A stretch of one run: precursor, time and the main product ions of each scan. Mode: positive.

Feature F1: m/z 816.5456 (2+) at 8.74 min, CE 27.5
129.7283 3
146.9822 15
157.4825 4
184.0741 100
309.2795 7
418.8194 6
516.8569 7
611.5201 8
633.4927 58
757.4918 30
1118.3767 7
1312.4945 9

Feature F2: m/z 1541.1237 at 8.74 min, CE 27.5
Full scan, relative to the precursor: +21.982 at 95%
125.0002 2
184.0739 100
185.0771 7

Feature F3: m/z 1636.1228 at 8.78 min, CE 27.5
113.9135 51
117.5858 58
148.6764 63
171.0940 63
247.2357 76
766.0504 100

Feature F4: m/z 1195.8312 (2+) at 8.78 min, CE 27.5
198.0902 3
313.2756 6
489.2403 2
599.5040 10
600.5117 3
621.4875 100
622.4906 26
745.4809 47
746.4847 11
804.5541 47
805.5577 15

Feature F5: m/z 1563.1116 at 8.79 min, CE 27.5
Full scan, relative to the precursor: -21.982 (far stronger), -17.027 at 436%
125.0001 3
184.0739 100
782.5725 3

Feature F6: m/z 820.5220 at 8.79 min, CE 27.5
86.0966 8
91.9529 3
162.9559 7
184.0739 100

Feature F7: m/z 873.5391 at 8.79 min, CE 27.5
74.0339 11
91.9504 100
127.1409 11
143.1846 11
410.1414 12
426.4849 18
605.1762 13
622.4907 33
685.3541 14
751.4854 14

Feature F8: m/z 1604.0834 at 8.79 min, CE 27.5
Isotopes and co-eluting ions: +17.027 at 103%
115.7580 9
132.7714 9
155.2604 10
184.0737 100
185.0779 13
241.4320 14
314.7173 15
369.5605 16
510.2345 16
647.6093 18
714.4319 16
1110.8527 18

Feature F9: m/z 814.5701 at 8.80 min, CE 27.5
91.9523 100
152.8030 24
281.7750 24
416.4163 31

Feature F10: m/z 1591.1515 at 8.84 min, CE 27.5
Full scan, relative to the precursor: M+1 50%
125.0003 3
184.0740 100
185.0774 5
198.0897 2

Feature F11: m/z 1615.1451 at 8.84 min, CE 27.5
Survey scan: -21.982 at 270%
125.0001 2
184.0740 100
185.0767 4
313.2749 2
599.5042 3

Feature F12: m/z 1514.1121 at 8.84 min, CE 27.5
125.0001 3
184.0739 100

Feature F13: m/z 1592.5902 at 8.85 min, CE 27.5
125.0002 3
184.0740 100
185.0775 11
186.0782 2
198.0895 3
526.3309 2

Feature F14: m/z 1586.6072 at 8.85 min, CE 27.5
146.9822 20
198.0894 3
313.2744 5
489.2383 4
599.5064 7
621.4870 100
622.4902 9
745.4804 34
746.4860 4
804.5539 25
805.5562 3

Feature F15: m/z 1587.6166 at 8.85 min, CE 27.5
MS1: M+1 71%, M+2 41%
146.9822 31
184.0739 19
198.0896 6
313.2751 7
489.2394 4
599.5061 7
600.5121 5
621.4874 100
622.4907 71
623.4933 6
745.4797 31
746.4827 27
747.4916 2
804.5538 22
805.5574 19
806.5600 2

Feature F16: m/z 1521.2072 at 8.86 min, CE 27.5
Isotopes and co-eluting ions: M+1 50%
142.5671 3
184.0739 100
185.0777 5
400.5874 3
484.5424 3
519.9833 3
631.5799 3
660.3635 4
1404.5493 4

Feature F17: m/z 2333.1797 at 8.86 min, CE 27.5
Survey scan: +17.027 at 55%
184.0739 100
185.0767 7
220.2144 4
400.6847 5
443.1745 6
621.4903 18
677.3442 5
745.4842 11
804.5538 9
910.3801 5
1151.7031 6
1187.8704 6
1216.9290 6
1355.8113 6
1486.2891 6
1706.8265 6
1934.8954 7

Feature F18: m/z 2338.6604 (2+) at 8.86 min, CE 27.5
621.4841 57
622.4921 25
745.4738 64
746.4839 28
782.5707 100
783.5762 39
804.5514 89
805.5621 52
1565.1484 19
2579.9421 18
3065.4341 20
3790.4521 23

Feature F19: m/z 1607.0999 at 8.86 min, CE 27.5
124.9996 5
126.5233 5
163.3728 6
176.9534 6
184.0739 100
185.0769 7
212.0681 7
227.5119 6
276.8299 7
279.2318 7
362.5992 10
454.1578 9
837.7795 10

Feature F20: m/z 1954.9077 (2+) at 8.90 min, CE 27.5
496.3429 3
621.4893 8
745.4868 4
782.5720 100
783.5748 34
796.5920 4
804.5562 7
865.2632 3
1073.3375 3
1161.1443 3
1564.1406 13
1565.1404 11
2243.2881 3
2717.1675 3
2839.8228 3

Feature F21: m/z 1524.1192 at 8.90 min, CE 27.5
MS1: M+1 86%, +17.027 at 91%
125.0002 3
184.0739 100
782.5705 2

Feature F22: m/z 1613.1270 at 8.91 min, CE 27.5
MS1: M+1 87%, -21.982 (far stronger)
146.9822 54
184.0736 14
198.0896 11
339.2917 8
599.5065 7
621.4864 97
622.4914 43
625.5319 7
647.5031 100
648.5065 56
745.4789 29
746.4827 13
771.4949 37
772.4999 19
804.5566 20
805.5552 17
830.5674 23
831.5742 13

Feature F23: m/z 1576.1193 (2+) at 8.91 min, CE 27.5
478.3324 7
526.3293 19
527.3350 6
599.5045 7
621.4876 100
622.4901 40
745.4808 62
746.4841 28
782.5696 38
783.5683 14
784.5814 4
804.5542 73
805.5568 31
806.5586 4
1184.8196 5
1565.1617 5
2348.1980 4
2366.2222 4

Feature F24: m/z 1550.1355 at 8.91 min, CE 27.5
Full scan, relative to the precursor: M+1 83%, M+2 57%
125.0002 4
184.0739 100
808.5886 3

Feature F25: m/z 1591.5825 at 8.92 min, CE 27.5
125.0002 3
184.0739 100
185.0773 7

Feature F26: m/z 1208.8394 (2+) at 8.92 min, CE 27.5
184.0744 5
496.8804 6
599.5051 10
605.0779 6
621.4865 100
622.4929 30
647.5054 42
648.5072 12
743.4120 5
745.4797 51
746.4861 16
771.4962 27
772.5036 8
804.5524 38
805.5591 14
830.5707 23
831.5720 10
928.0928 6

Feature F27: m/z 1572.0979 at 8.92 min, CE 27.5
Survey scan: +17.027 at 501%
124.9999 3
146.9814 3
184.0740 100
647.5039 15
661.8194 3
771.4935 5
782.5706 3
830.5741 3

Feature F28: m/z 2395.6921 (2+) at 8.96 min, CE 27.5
597.4901 8
599.5078 6
621.4872 99
622.4922 34
647.5040 69
648.5080 20
649.5128 5
745.4796 64
746.4818 24
771.4948 39
772.5057 14
780.5526 12
804.5533 100
805.5577 40
806.5635 5
830.5692 61
831.5711 23
1612.1272 6

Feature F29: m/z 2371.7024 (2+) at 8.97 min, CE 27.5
597.4858 36
598.4885 19
621.4873 100
622.4919 48
647.5012 65
648.5040 24
721.4810 33
745.4791 74
746.4841 34
771.4935 42
780.5566 55
781.5539 27
782.5718 29
804.5532 98
805.5557 60
806.5604 19
830.5684 58
831.5687 30

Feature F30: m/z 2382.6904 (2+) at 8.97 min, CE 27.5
597.4882 14
599.5018 7
621.4868 82
622.4894 28
647.5030 52
648.5098 13
721.4803 12
745.4805 66
746.4860 20
771.4962 30
772.4999 9
780.5562 28
782.5724 7
804.5536 100
805.5546 38
806.5559 6
830.5685 52
831.5776 19

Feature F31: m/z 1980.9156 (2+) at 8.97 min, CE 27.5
597.4866 41
621.4869 100
622.4903 51
647.5029 88
648.5052 39
721.4828 34
745.4820 70
746.4822 37
771.4945 54
772.4973 27
780.5555 55
781.5563 37
782.5716 35
804.5548 87
805.5571 52
808.5878 24
830.5703 86
831.5719 33

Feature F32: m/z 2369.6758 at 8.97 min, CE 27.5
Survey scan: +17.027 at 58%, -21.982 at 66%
184.0739 78
198.0899 19
421.5859 6
575.5055 8
597.4852 23
599.5078 11
621.4862 100
622.4897 30
647.5029 35
648.5118 6
721.4808 12
745.4781 58
746.4881 15
771.4958 22
780.5569 13
804.5520 59
805.5565 12
830.5754 15

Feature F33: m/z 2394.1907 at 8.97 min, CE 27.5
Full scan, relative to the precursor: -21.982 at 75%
180.5712 8
184.0740 96
185.6792 8
198.0896 21
250.1179 10
260.0919 9
507.4690 21
621.4883 100
622.4922 36
647.4985 70
648.5047 19
745.4777 70
771.4998 36
804.5543 77
830.5701 41
1321.1100 12
2351.4739 16

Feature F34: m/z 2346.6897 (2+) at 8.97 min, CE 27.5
597.4860 58
598.4885 30
621.4880 63
622.4905 31
647.5015 30
648.5107 14
721.4797 56
722.4793 22
745.4793 43
746.4835 18
771.4984 23
780.5525 100
781.5552 41
782.5720 25
804.5537 61
805.5530 35
830.5716 31
831.5765 16

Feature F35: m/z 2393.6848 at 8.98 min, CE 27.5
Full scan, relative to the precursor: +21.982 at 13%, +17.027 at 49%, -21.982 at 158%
184.0738 100
188.9473 11
197.6165 11
198.0888 20
287.5470 15
324.1164 15
449.0056 15
450.8778 18
621.4889 48
647.5029 44
745.4695 28
804.5587 35
985.7885 19
1034.5750 22
1085.4156 21
1520.5256 25
1545.0184 24
1998.5352 20

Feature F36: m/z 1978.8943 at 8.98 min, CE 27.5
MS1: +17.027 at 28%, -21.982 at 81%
146.9821 49
184.0738 67
198.0893 16
575.5040 12
597.4839 34
599.5051 11
621.4881 100
622.4921 28
647.5005 56
648.5091 15
721.4846 30
745.4822 36
746.4786 14
771.4959 25
780.5548 30
804.5494 43
830.5737 23
1036.3687 10

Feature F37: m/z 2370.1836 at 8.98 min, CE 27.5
184.0738 100
198.0898 19
575.5068 10
597.4880 42
598.4937 14
599.5118 8
621.4866 97
622.4896 29
647.5032 62
648.5165 12
721.4783 33
745.4833 41
771.4932 27
772.5004 8
780.5526 33
804.5521 49
805.5576 14
830.5712 31

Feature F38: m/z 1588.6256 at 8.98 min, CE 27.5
124.9998 5
146.9822 47
184.0739 100
198.0893 7
575.5052 15
597.4866 47
598.4930 6
621.4901 19
622.4907 16
625.5234 8
647.5029 79
648.5120 7
721.4803 24
771.4937 26
780.5566 21
781.5526 5
804.5543 5
830.5742 19

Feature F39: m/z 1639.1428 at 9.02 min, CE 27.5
151.5284 62
162.0687 62
173.2482 62
184.0731 100
293.8743 79
299.8226 70
338.4469 84
410.3067 82
472.4819 92
748.1708 92

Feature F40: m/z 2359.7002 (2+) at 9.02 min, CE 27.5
597.4937 97
780.5504 100
1138.3929 63
1462.0287 80

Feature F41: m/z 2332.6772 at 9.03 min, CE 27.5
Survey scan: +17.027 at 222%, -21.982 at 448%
184.0741 100
198.0885 11
344.1331 10
352.1792 9
648.1021 13
780.5551 18
865.2044 12
953.7725 12
2173.5596 15

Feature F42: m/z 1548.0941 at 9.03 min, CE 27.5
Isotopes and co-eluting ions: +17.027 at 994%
111.9040 2
115.4403 3
119.9873 3
129.1416 3
145.2446 4
154.6950 3
184.0739 100
185.0759 4
192.5201 4
209.7741 4
214.4280 4
266.4050 5
267.5378 4
278.4630 4
301.9039 5
777.9800 6
891.1290 5

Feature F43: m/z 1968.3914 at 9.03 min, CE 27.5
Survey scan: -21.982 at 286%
146.9819 77
182.2023 33
184.0738 100
300.1794 38
358.8752 43
468.6829 46
597.4865 93
647.5032 90
721.4776 49
751.0090 46
1069.3268 53

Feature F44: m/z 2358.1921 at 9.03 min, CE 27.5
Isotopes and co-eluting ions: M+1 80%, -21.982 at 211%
184.0737 100
185.0789 28
199.1989 30
242.7268 28
346.8234 33
436.7809 35
509.6000 37
552.2902 35
611.6973 40
985.0184 41
1208.4933 51
1228.0039 44

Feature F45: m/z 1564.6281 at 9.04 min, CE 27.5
124.9999 3
146.9819 2
184.0739 100
185.0773 2
597.4929 2

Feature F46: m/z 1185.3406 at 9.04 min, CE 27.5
91.9477 56
91.9540 100
112.9143 23
146.9820 34
150.9655 27
178.0502 22
181.7858 26
208.0264 23
243.9754 28
327.7947 24
578.3440 26
597.4744 37
658.8967 25

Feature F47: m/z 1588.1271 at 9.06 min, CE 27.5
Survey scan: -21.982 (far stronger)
146.9814 71
184.0733 76
198.0897 20
238.7471 17
268.1727 18
347.6354 19
371.3262 18
375.4245 20
499.4619 24
507.4307 38
556.3119 21
575.5097 33
597.4880 67
647.5064 100
771.4899 49
780.5615 35
830.5712 36
1232.4215 26

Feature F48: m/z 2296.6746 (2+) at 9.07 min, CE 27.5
465.2402 2
575.5046 15
576.5087 3
597.4875 57
598.4904 11
721.4802 53
722.4846 10
758.5704 4
759.5743 2
772.5851 3
780.5538 100
781.5566 23
782.5636 2
1538.1250 9
1539.1166 5

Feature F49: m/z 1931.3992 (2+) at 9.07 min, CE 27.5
575.5095 14
597.4877 69
598.4879 28
623.5029 8
647.5024 13
721.4812 62
722.4893 17
745.4830 6
758.5724 28
771.5027 10
780.5552 100
781.5589 33
782.5635 13
804.5627 7
830.5747 11
1516.1307 10
1517.1125 9
3417.5100 7

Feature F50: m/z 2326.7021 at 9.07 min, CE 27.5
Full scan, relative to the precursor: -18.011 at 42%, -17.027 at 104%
184.0739 100
185.0775 9
198.0894 3
758.5739 4
759.5789 4
808.5977 2

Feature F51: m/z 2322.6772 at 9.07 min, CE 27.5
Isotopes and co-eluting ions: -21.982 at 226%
184.0738 71
198.0896 15
575.5009 25
576.5065 10
597.4865 100
598.4910 43
621.4895 6
647.5061 14
648.5125 11
721.4818 56
722.4815 26
745.4714 7
771.5012 7
780.5540 61
781.5519 26
806.5720 6
830.5693 12
1172.0472 6

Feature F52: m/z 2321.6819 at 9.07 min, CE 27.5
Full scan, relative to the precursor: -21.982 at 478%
184.0739 76
198.0892 16
507.5086 10
548.3995 7
575.5065 24
597.4868 100
598.4890 29
647.5025 18
721.4805 66
722.4838 15
771.5004 12
780.5543 82
781.5584 21
830.5736 11
1280.1738 8
1338.8779 7
1435.0740 7
1600.8292 8

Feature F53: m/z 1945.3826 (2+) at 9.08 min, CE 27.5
502.3328 44
575.5021 96
576.5105 37
597.4899 85
598.4949 49
648.5064 31
721.4813 46
722.4870 61
758.5698 100
759.5776 32
780.5530 96
781.5556 74
782.5605 54
808.5878 45
1186.8119 39
1187.3115 41
1187.8030 31
2496.2568 32

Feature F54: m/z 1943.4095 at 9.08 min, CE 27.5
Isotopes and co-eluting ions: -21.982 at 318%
145.0237 5
146.9821 59
184.0741 85
198.0897 14
202.8796 5
575.5070 29
576.5101 12
597.4880 100
598.4956 38
647.4998 37
648.5076 14
721.4813 54
722.4877 27
771.4933 12
780.5550 55
781.5624 32
830.5674 12
1282.3508 8

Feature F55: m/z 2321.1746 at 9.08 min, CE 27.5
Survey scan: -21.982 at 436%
178.9460 8
184.0739 96
185.0739 9
198.0880 20
217.2131 11
575.5051 16
597.4876 100
647.5049 20
656.6390 14
721.4864 69
722.4836 17
780.5536 80
804.5562 21
830.5576 17
1256.8145 16
1952.6514 18
2073.8105 17

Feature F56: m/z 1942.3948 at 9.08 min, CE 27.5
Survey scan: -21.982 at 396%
146.9816 45
165.2885 10
184.0737 100
198.0890 21
213.6912 10
228.1161 11
244.3304 11
248.2239 11
367.2064 11
418.3144 13
575.5063 33
597.4875 96
598.4909 20
647.5089 31
721.4790 62
771.5051 15
780.5584 65
1242.7905 15

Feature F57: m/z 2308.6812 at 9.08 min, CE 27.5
184.0739 100
198.0897 10
268.5244 5
286.8828 5
343.7251 5
553.8241 5
575.5037 11
597.4865 40
598.4902 10
621.4891 9
623.5020 7
672.6334 6
721.4780 35
722.4800 7
745.4886 7
758.5732 8
780.5580 34
816.8526 6

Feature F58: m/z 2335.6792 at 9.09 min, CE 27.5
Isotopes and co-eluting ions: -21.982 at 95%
177.9969 12
182.9875 12
184.0739 100
323.8005 16
324.4417 13
348.9855 16
597.4888 56
598.4931 32
647.5118 22
721.4810 45
758.5687 21
770.3947 19
780.5593 43

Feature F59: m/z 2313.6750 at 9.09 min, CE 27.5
184.0739 100
185.0774 6
198.0892 3
256.0370 2
269.8519 2
597.4924 6
724.4849 3
758.5758 6
759.5673 3
780.5616 4
1595.6376 3
2231.3025 4

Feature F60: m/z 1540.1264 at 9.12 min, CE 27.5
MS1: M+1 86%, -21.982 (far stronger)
125.0001 3
146.9821 4
184.0739 100
597.4886 3
598.4917 2
782.5677 3

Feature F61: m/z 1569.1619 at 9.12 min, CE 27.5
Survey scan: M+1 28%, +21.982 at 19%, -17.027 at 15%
125.0002 3
184.0740 100
185.0774 13
186.0784 3
198.0897 3
502.3293 2

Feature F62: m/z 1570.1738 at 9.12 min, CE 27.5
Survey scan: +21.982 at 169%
125.0003 3
184.0739 100
185.0774 16
186.0782 5
198.0895 4
502.3305 4
503.3378 2

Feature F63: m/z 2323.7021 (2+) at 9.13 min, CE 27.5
575.5065 15
576.5087 9
597.4870 64
598.4916 36
599.4965 9
623.5031 19
624.5014 10
647.5052 10
721.4797 54
722.4828 35
723.4860 8
747.4965 11
758.5741 7
780.5542 100
781.5557 60
782.5636 14
806.5728 26
807.5756 16

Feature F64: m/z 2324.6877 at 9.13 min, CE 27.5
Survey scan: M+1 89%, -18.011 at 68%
184.0739 100
198.0892 10
575.5068 7
576.5085 7
597.4848 27
598.4890 16
599.5005 5
601.5193 5
623.5018 6
624.5082 6
721.4807 17
722.4876 11
748.5107 5
758.5775 5
780.5486 19
781.5567 16
782.5511 7
806.5768 6

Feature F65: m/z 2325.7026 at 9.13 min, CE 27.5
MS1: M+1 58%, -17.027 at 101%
184.0739 100
185.0766 6
198.0896 4
326.1832 3
502.3328 5
530.0992 3
575.5051 4
597.4893 9
598.4937 9
599.4991 5
624.5063 4
721.4802 5
722.4920 6
780.5558 5
781.5654 8
895.2816 4
936.0778 4
1454.9698 4

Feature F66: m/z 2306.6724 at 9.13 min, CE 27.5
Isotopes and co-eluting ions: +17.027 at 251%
184.0739 100
198.0892 52
316.1111 13
327.9763 13
478.3321 26
502.3319 44
514.2160 17
575.5052 37
597.4815 56
598.4942 27
721.4846 40
777.5463 25
780.5551 43
860.2290 14
959.9960 15
1156.3148 15
1156.8252 35
1376.4440 16

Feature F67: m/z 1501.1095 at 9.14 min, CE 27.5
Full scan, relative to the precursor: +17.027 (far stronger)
128.8531 6
184.0740 100
212.6834 6

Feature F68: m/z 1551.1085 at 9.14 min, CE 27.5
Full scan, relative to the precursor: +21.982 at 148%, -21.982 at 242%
146.9820 32
184.0740 100
185.0772 7
198.0891 5
398.4462 4
575.5084 12
597.4874 38
598.4949 5
621.4876 5
623.5048 12
677.5598 4
721.4788 15
722.4910 7
780.5550 26
781.5580 6
1050.2776 5
1159.9703 5
1503.5984 5

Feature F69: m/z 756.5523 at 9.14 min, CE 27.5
86.0964 5
91.9521 10
184.0739 100
185.0772 4
192.7964 2
206.8580 3
212.9417 2
324.2029 3
503.0887 3

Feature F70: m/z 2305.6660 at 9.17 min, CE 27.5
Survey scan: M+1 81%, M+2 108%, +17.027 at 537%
184.0738 100
198.0892 14
218.7178 10
454.7301 10
475.0903 11
478.3319 21
502.3263 11
503.9660 11
540.0752 10
575.5055 17
597.4877 60
598.4898 22
721.4813 38
780.5547 51
781.5637 22
783.6885 11
1156.3253 19
1270.8109 12

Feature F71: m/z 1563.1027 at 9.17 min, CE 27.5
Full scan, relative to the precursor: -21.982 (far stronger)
146.9818 39
184.0739 100
217.7637 8
219.9422 8
240.9964 10
258.3978 10
327.4286 9
416.3542 11
575.5081 19
597.4838 49
598.4967 14
621.4890 32
622.4894 13
721.4844 26
745.4798 13
772.5654 11
780.5552 19
1024.4525 14

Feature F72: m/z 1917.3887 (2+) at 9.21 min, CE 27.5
502.3312 3
507.5217 3
575.5064 16
576.5093 3
597.4872 68
598.4915 7
721.4813 62
722.4849 13
772.5843 5
780.5537 100
781.5573 21
973.1896 2
1338.5875 2
1507.2385 2
1538.0959 8
1539.1227 3
1607.1332 2
1744.6449 2

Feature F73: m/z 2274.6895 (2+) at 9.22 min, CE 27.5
392.8936 6
507.4981 8
516.1434 6
589.0151 6
623.4162 6
661.7299 6
758.5724 100
758.6978 11
759.5770 16
1516.1268 21
2240.4626 8

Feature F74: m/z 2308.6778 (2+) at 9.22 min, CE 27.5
575.5043 12
576.5112 4
597.4872 57
598.4890 18
601.5255 3
623.5030 11
624.5064 4
721.4803 56
722.4832 18
747.4960 12
780.5541 100
781.5563 38
782.5597 6
806.5705 18
807.5718 7
1538.1182 7
1539.1246 7
1564.1366 3

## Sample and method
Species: Mus musculus
Acquired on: Thermo Q Exactive Orbitrap
This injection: treatment: vehicle; medium: high-fat diet; material: blood plasma; sample source: Plasma; chromatography: Reversed phase; Thermo Acclaim C30 (150 x 2.1mm,3um); diet: HFD
Data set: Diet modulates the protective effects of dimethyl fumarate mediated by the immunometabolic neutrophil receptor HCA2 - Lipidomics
